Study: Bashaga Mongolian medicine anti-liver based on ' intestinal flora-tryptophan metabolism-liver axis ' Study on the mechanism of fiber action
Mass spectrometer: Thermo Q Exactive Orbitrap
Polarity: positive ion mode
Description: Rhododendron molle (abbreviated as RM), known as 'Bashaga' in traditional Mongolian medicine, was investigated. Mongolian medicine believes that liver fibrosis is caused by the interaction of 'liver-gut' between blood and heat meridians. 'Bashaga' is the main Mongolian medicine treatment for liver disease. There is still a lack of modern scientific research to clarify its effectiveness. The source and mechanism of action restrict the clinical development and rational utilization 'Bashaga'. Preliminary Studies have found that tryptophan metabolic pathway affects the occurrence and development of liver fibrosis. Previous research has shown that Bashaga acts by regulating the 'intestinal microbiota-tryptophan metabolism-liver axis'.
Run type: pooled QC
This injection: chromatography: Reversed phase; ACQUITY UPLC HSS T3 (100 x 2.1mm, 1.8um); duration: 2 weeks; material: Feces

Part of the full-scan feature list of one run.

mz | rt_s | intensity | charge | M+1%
308.127 | 89 | 6.3e5 | - | -
174.088 | 89 | 6.0e5 | - | -
291.119 | 89 | 6.0e5 | - | -
306.130 | 89 | 5.7e5 | - | -
205.119 | 89 | 5.7e5 | - | -
242.103 | 89 | 5.6e5 | - | -
100.076 | 89 | 5.6e5 | - | -
187.072 | 89 | 5.5e5 | - | -
204.123 | 89 | 5.5e5 | - | -
310.150 | 89 | 5.5e5 | - | -
216.087 | 89 | 5.4e5 | - | -
185.092 | 89 | 5.3e5 | - | -
241.119 | 89 | 5.2e5 | - | -
258.145 | 89 | 5.2e5 | - | -
186.088 | 89 | 5.1e5 | - | -
260.124 | 89 | 5.1e5 | - | -
222.088 | 89 | 5.1e5 | - | -
259.093 | 89 | 5.0e5 | - | -
340.161 | 89 | 5.0e5 | - | -
277.140 | 89 | 4.8e5 | - | -
250.093 | 89 | 4.7e5 | - | -
388.181 | 89 | 4.6e5 | - | -
252.145 | 89 | 4.1e5 | - | -
292.140 | 89 | 3.8e5 | - | -
244.130 | 89 | 3.7e5 | - | -
230.096 | 89 | 3.2e5 | - | -
170.093 | 89 | 3.1e5 | - | -
271.129 | 89 | 3.1e5 | - | -
299.135 | 89 | 2.9e5 | - | -
268.129 | 89 | 2.9e5 | - | -
217.082 | 89 | 2.9e5 | - | -
280.139 | 91 | 1.5e6 | - | -
272.172 | 91 | 1.3e6 | - | -
322.150 | 91 | 1.2e6 | - | -
148.141 | 91 | 1.1e6 | - | -
336.156 | 91 | 9.8e5 | - | -
184.061 | 91 | 9.6e5 | - | -
389.192 | 91 | 8.5e5 | - | -
274.188 | 91 | 8.1e5 | - | -
142.086 | 91 | 7.9e5 | - | -
131.118 | 91 | 7.9e5 | - | -
231.171 | 91 | 7.4e5 | - | -
202.108 | 91 | 6.7e5 | - | -
146.154 | 91 | 6.6e5 | - | -
262.129 | 91 | 6.6e5 | - | -
243.171 | 91 | 6.4e5 | - | -
413.038 | 91 | 6.1e5 | - | -
188.103 | 91 | 5.6e5 | - | -
201.124 | 91 | 5.5e5 | - | -
303.248 | 91 | 5.3e5 | - | -
244.093 | 91 | 5.3e5 | - | -
155.034 | 91 | 5.2e5 | - | -
217.119 | 91 | 5.1e5 | - | -
315.156 | 91 | 5.0e5 | - | -
243.134 | 91 | 4.7e5 | - | -
155.082 | 91 | 4.7e5 | - | -
306.155 | 91 | 4.6e5 | - | -
254.114 | 91 | 4.1e5 | - | -
439.054 | 91 | 4.0e5 | - | -
172.108 | 91 | 3.6e5 | - | -
135.092 | 91 | 3.3e5 | - | -
116.107 | 91 | 3.2e5 | - | -
159.113 | 91 | 3.2e5 | - | -
276.144 | 91 | 3.1e5 | - | -
289.140 | 91 | 2.8e5 | - | -
123.056 | 94 | 2.2e6 | - | -
559.096 | 94 | 1.4e6 | 1 | 25
527.159 | 94 | 7.9e5 | - | -
383.028 | 94 | 5.4e5 | - | -
186.113 | 94 | 3.8e5 | - | -
172.097 | 94 | 3.7e5 | - | -
272.065 | 94 | 3.6e5 | - | -
441.053 | 94 | 3.5e5 | - | -
460.039 | 94 | 2.5e5 | - | -
173.985 | 96 | 1.4e6 | - | -
127.980 | 96 | 7.2e5 | - | -
104.964 | 96 | 4.9e5 | - | -
159.013 | 96 | 2.6e5 | - | -
172.977 | 98 | 1.4e6 | - | -
143.959 | 98 | 8.9e5 | - | -
145.990 | 98 | 3.7e5 | - | -
144.983 | 98 | 3.5e5 | - | -
183.969 | 98 | 2.4e5 | - | -
200.985 | 98 | 2.3e5 | - | -
182.030 | 98 | 1.7e5 | - | -
168.014 | 100 | 1.4e5 | - | -
144.998 | 102 | 2.3e5 | - | -
109.102 | 102 | 1.6e5 | - | -
148.977 | 105 | 1.0e6 | - | -
137.964 | 105 | 4.3e5 | - | -
149.961 | 105 | 4.1e5 | - | -
115.964 | 105 | 2.0e5 | - | -
136.022 | 105 | 2.0e5 | - | -
217.069 | 107 | 2.3e5 | - | -
157.974 | 111 | 2.2e6 | - | -
276.897 | 111 | 1.5e6 | - | -
140.962 | 111 | 1.3e6 | - | -
287.889 | 111 | 1.3e6 | - | -
184.986 | 111 | 1.1e6 | - | -
145.955 | 111 | 1.1e6 | - | -
282.884 | 111 | 1.1e6 | - | -
246.862 | 111 | 1.1e6 | - | -
163.965 | 111 | 1.0e6 | - | -
259.895 | 111 | 8.7e5 | - | -
241.884 | 111 | 8.7e5 | - | -
182.962 | 111 | 8.2e5 | - | -
146.962 | 111 | 8.1e5 | - | -
158.972 | 111 | 7.4e5 | - | -
160.970 | 111 | 7.2e5 | - | -
305.900 | 111 | 7.2e5 | - | -
116.972 | 111 | 6.9e5 | - | -
140.996 | 111 | 6.7e5 | - | -
125.961 | 111 | 6.3e5 | - | -
100.932 | 111 | 5.6e5 | - | -
253.881 | 111 | 5.5e5 | - | -
236.878 | 111 | 5.4e5 | - | -
229.975 | 111 | 4.8e5 | - | -
114.957 | 111 | 4.7e5 | - | -
177.980 | 111 | 4.7e5 | - | -
205.086 | 111 | 4.0e5 | - | -
119.951 | 111 | 4.0e5 | - | -
142.956 | 111 | 3.3e5 | - | -
117.980 | 111 | 3.2e5 | - | -
108.959 | 111 | 3.0e5 | - | -
151.938 | 111 | 2.9e5 | - | -
242.892 | 111 | 2.8e5 | - | -
295.871 | 111 | 2.7e5 | - | -
248.901 | 111 | 2.7e5 | - | -
114.972 | 111 | 2.5e5 | - | -
116.952 | 111 | 2.5e5 | - | -
115.980 | 111 | 2.5e5 | - | -
377.017 | 111 | 2.5e5 | - | -
117.946 | 111 | 2.2e5 | - | -
271.263 | 111 | 2.2e5 | - | -
235.871 | 111 | 1.9e5 | - | -
193.930 | 111 | 1.9e5 | - | -
178.975 | 111 | 1.9e5 | - | -
247.986 | 111 | 1.9e5 | - | -
178.960 | 111 | 1.8e5 | - | -
219.876 | 111 | 1.7e5 | - | -
129.959 | 111 | 1.7e5 | - | -
131.951 | 111 | 1.7e5 | - | -
225.886 | 111 | 1.7e5 | - | -
112.956 | 111 | 1.7e5 | - | -
179.980 | 111 | 1.6e5 | - | -
143.975 | 111 | 1.6e5 | - | -
303.884 | 111 | 1.5e5 | - | -
277.861 | 111 | 1.5e5 | - | -
121.967 | 111 | 1.4e5 | - | -
125.060 | 111 | 1.4e5 | - | -
212.103 | 113 | 1.3e6 | - | -
179.972 | 113 | 2.0e5 | - | -
229.144 | 113 | 1.8e5 | - | -
308.900 | 113 | 1.8e5 | - | -
185.075 | 113 | 1.5e5 | - | -
102.092 | 115 | 2.9e5 | - | -
402.197 | 115 | 2.9e5 | - | -
218.011 | 117 | 6.2e5 | - | -
219.098 | 117 | 6.1e5 | - | -
188.103 | 117 | 4.1e5 | - | -
172.108 | 117 | 3.2e5 | - | -
140.082 | 117 | 3.0e5 | - | -
172.061 | 117 | 2.6e5 | - | -
153.956 | 117 | 2.2e5 | - | -
272.172 | 117 | 2.0e5 | - | -
233.064 | 117 | 1.9e5 | - | -
311.006 | 117 | 1.5e5 | - | -
224.140 | 119 | 4.5e5 | - | -
164.034 | 119 | 1.6e5 | - | -
295.263 | 119 | 1.5e5 | - | -
162.076 | 122 | 1.0e6 | - | -
184.061 | 122 | 7.9e5 | - | -
316.103 | 122 | 5.1e5 | - | -
352.124 | 122 | 4.0e5 | - | -
334.114 | 122 | 3.4e5 | - | -
166.050 | 122 | 3.4e5 | - | -
116.967 | 122 | 2.3e5 | - | -
102.971 | 122 | 1.9e5 | - | -
142.959 | 123 | 1.7e6 | - | -
136.953 | 123 | 1.6e6 | - | -
169.990 | 123 | 1.3e6 | - | -
107.951 | 123 | 1.2e6 | - | -
241.975 | 123 | 1.1e6 | - | -
135.946 | 123 | 1.0e6 | - | -
246.109 | 123 | 9.4e5 | - | -
279.017 | 123 | 8.4e5 | - | -
162.969 | 123 | 6.6e5 | - | -
559.096 | 123 | 6.1e5 | - | -
176.972 | 123 | 5.6e5 | - | -
115.965 | 123 | 4.5e5 | - | -
425.038 | 123 | 4.4e5 | - | -
361.078 | 123 | 4.2e5 | - | -
160.965 | 123 | 3.8e5 | - | -
259.986 | 123 | 3.8e5 | - | -
130.098 | 123 | 3.4e5 | - | -
142.991 | 123 | 3.2e5 | - | -
202.108 | 123 | 3.1e5 | - | -
262.985 | 123 | 3.0e5 | - | -
201.972 | 123 | 2.8e5 | - | -
274.188 | 123 | 2.6e5 | - | -
159.962 | 123 | 2.5e5 | - | -
277.001 | 123 | 2.5e5 | - | -
159.976 | 123 | 2.4e5 | - | -
141.951 | 123 | 2.2e5 | - | -
272.113 | 123 | 2.2e5 | - | -
605.102 | 123 | 2.2e5 | - | -
114.949 | 123 | 1.8e5 | - | -
114.961 | 123 | 1.4e5 | - | -
137.059 | 125 | 2.2e6 | - | -
158.118 | 125 | 1.9e6 | - | -
266.160 | 125 | 1.8e6 | - | -
189.124 | 125 | 1.7e6 | - | -
144.102 | 125 | 1.7e6 | - | -
219.134 | 125 | 1.6e6 | - | -
230.114 | 125 | 1.6e6 | - | -
204.123 | 125 | 1.6e6 | - | -
146.154 | 125 | 1.6e6 | - | -
112.051 | 125 | 1.5e6 | - | -
162.113 | 125 | 1.5e6 | - | -
217.130 | 125 | 1.4e6 | - | -
245.077 | 125 | 1.4e6 | - | -
173.092 | 125 | 1.3e6 | - | -
209.056 | 125 | 1.3e6 | - | -
280.139 | 125 | 1.2e6 | - | -
154.087 | 125 | 1.2e6 | - | -
203.103 | 125 | 1.2e6 | - | -
231.171 | 125 | 1.1e6 | - | -
160.097 | 125 | 1.1e6 | - | -
104.071 | 125 | 1.1e6 | - | -
128.071 | 125 | 1.1e6 | - | -
115.051 | 125 | 1.1e6 | - | -
233.113 | 125 | 9.6e5 | - | -
216.207 | 125 | 9.2e5 | - | -
218.139 | 125 | 9.2e5 | - | -
285.145 | 125 | 8.7e5 | - | -
262.129 | 125 | 8.5e5 | - | -
258.109 | 125 | 8.4e5 | - | -
146.093 | 125 | 8.3e5 | - | -
154.050 | 125 | 8.3e5 | - | -
220.118 | 125 | 7.9e5 | - | -
206.103 | 125 | 7.6e5 | - | -
201.124 | 125 | 7.5e5 | - | -
157.097 | 125 | 7.4e5 | - | -
234.134 | 125 | 7.3e5 | - | -
244.093 | 125 | 7.2e5 | - | -
176.092 | 125 | 6.7e5 | - | -
204.044 | 125 | 6.6e5 | - | -
159.113 | 125 | 6.5e5 | - | -
307.150 | 125 | 6.2e5 | - | -
305.135 | 125 | 6.0e5 | - | -
216.123 | 125 | 6.0e5 | - | -
247.093 | 125 | 6.0e5 | - | -
288.144 | 125 | 6.0e5 | - | -
155.045 | 125 | 5.7e5 | - | -
250.129 | 125 | 5.7e5 | - | -
203.114 | 125 | 5.7e5 | - | -
389.192 | 125 | 5.6e5 | - | -
222.088 | 125 | 5.4e5 | - | -
213.124 | 125 | 4.9e5 | - | -
322.150 | 125 | 4.8e5 | - | -
236.150 | 125 | 4.8e5 | - | -
296.099 | 125 | 4.6e5 | - | -
289.140 | 125 | 4.5e5 | - | -
232.118 | 125 | 4.5e5 | - | -
242.103 | 125 | 4.3e5 | - | -
248.149 | 125 | 4.3e5 | - | -
179.045 | 125 | 4.3e5 | - | -
210.076 | 125 | 4.3e5 | - | -
182.081 | 125 | 4.3e5 | - | -
306.155 | 125 | 4.3e5 | - | -
387.177 | 125 | 4.2e5 | - | -
291.155 | 125 | 4.1e5 | - | -
155.034 | 125 | 4.1e5 | - | -
196.061 | 125 | 4.1e5 | - | -
320.145 | 125 | 3.9e5 | - | -
301.151 | 125 | 3.8e5 | - | -
119.036 | 125 | 3.8e5 | - | -
192.123 | 125 | 3.8e5 | - | -
213.087 | 125 | 3.5e5 | - | -
246.145 | 125 | 3.4e5 | - | -
217.155 | 125 | 3.4e5 | - | -
150.078 | 125 | 3.3e5 | - | -
180.077 | 125 | 3.3e5 | - | -
275.124 | 125 | 3.2e5 | - | -
260.161 | 125 | 3.2e5 | - | -
204.980 | 125 | 3.2e5 | - | -
303.958 | 125 | 3.2e5 | - | -
128.082 | 125 | 3.1e5 | - | -
215.103 | 125 | 3.1e5 | - | -
153.055 | 125 | 3.0e5 | - | -
274.140 | 125 | 2.9e5 | - | -
201.087 | 125 | 2.9e5 | - | -
156.077 | 125 | 2.8e5 | - | -
126.092 | 125 | 2.7e5 | - | -
195.077 | 125 | 2.7e5 | - | -
153.103 | 125 | 2.6e5 | - | -
183.113 | 125 | 2.6e5 | - | -
224.115 | 125 | 2.5e5 | - | -
142.086 | 125 | 2.5e5 | - | -
363.140 | 125 | 2.3e5 | - | -
229.119 | 125 | 2.3e5 | - | -
184.097 | 125 | 2.3e5 | - | -
164.071 | 125 | 2.3e5 | - | -
147.113 | 125 | 2.3e5 | - | -
246.061 | 125 | 2.3e5 | - | -
333.166 | 125 | 2.1e5 | - | -
227.139 | 125 | 2.0e5 | - | -
437.127 | 125 | 1.8e5 | - | -
183.077 | 125 | 1.7e5 | - | -
214.108 | 125 | 1.6e5 | - | -
260.149 | 125 | 1.6e5 | - | -
198.113 | 125 | 1.6e5 | - | -
113.060 | 125 | 1.6e5 | - | -
276.144 | 125 | 1.6e5 | - | -
306.130 | 125 | 1.4e5 | - | -
184.965 | 128 | 1.9e6 | - | -
230.970 | 128 | 1.8e6 | - | -
225.991 | 128 | 1.8e6 | - | -
202.975 | 128 | 1.3e6 | - | -
203.139 | 128 | 1.2e6 | - | -
195.113 | 128 | 1.0e6 | - | -
315.155 | 128 | 8.0e5 | - | -
156.102 | 128 | 7.8e5 | - | -
229.962 | 128 | 5.3e5 | - | -
336.166 | 128 | 5.1e5 | - | -
207.981 | 128 | 4.9e5 | - | -
241.130 | 128 | 4.9e5 | - | -
150.055 | 128 | 4.4e5 | - | -
151.060 | 128 | 4.0e5 | - | -
212.092 | 128 | 3.1e5 | - | -
150.027 | 128 | 3.1e5 | - | -
259.129 | 128 | 2.6e5 | - | -
247.129 | 128 | 2.5e5 | - | -
158.093 | 128 | 2.4e5 | - | -
221.129 | 128 | 2.3e5 | - | -
273.145 | 128 | 2.2e5 | - | -
185.985 | 128 | 1.8e5 | - | -
310.150 | 128 | 1.7e5 | - | -
285.156 | 128 | 1.7e5 | - | -
207.966 | 128 | 1.6e5 | - | -
249.007 | 128 | 1.6e5 | - | -
216.087 | 128 | 1.6e5 | - | -
266.994 | 128 | 1.6e5 | - | -
277.140 | 130 | 1.2e6 | - | -
282.119 | 130 | 3.8e5 | - | -
283.140 | 130 | 3.2e5 | - | -
125.071 | 130 | 1.8e5 | - | -
256.082 | 130 | 1.8e5 | - | -
199.181 | 130 | 1.6e5 | - | -
151.062 | 132 | 1.6e6 | - | -
168.113 | 132 | 8.4e5 | - | -
243.134 | 132 | 4.4e5 | - | -
125.037 | 132 | 3.8e5 | - | -
249.983 | 132 | 3.4e5 | - | -
102.056 | 132 | 3.4e5 | - | -
140.034 | 132 | 2.9e5 | - | -
134.045 | 132 | 2.6e5 | - | -
379.121 | 132 | 2.4e5 | - | -
176.056 | 132 | 2.3e5 | - | -
331.916 | 132 | 1.8e5 | - | -
121.040 | 134 | 1.5e6 | - | -
336.156 | 134 | 1.3e6 | 1 | 20
274.104 | 134 | 8.9e5 | - | -
188.128 | 134 | 8.7e5 | - | -
206.139 | 134 | 6.0e5 | - | -
244.986 | 134 | 3.4e5 | - | -
127.051 | 134 | 2.8e5 | - | -
145.061 | 134 | 2.2e5 | - | -
210.088 | 134 | 2.1e5 | - | -
143.997 | 134 | 2.1e5 | - | -
324.217 | 134 | 1.4e5 | - | -
171.149 | 136 | 1.8e6 | 1 | 9
176.960 | 136 | 6.5e5 | - | -
171.077 | 136 | 3.9e5 | - | -
190.119 | 136 | 2.8e5 | - | -
238.119 | 136 | 2.2e5 | - | -
221.963 | 136 | 2.0e5 | - | -
139.982 | 136 | 2.0e5 | - | -
211.119 | 136 | 2.0e5 | - | -
185.949 | 136 | 1.5e5 | - | -
172.977 | 138 | 1.1e6 | - | -
128.107 | 138 | 7.3e5 | - | -
231.098 | 138 | 6.2e5 | - | -
158.949 | 138 | 4.1e5 | - | -
172.957 | 138 | 3.2e5 | - | -
149.961 | 138 | 3.0e5 | - | -
202.951 | 138 | 2.8e5 | - | -
126.956 | 138 | 2.1e5 | - | -
156.966 | 138 | 1.4e5 | - | -
148.977 | 140 | 2.0e6 | - | -
143.959 | 140 | 1.9e6 | - | -
264.873 | 140 | 1.4e6 | - | -
140.952 | 140 | 1.2e6 | - | -
126.972 | 140 | 1.2e6 | - | -
276.897 | 140 | 1.0e6 | - | -
287.889 | 140 | 9.4e5 | - | -
173.985 | 140 | 9.4e5 | - | -
131.930 | 140 | 8.9e5 | - | -
142.967 | 140 | 8.9e5 | - | -
149.941 | 140 | 7.9e5 | - | -
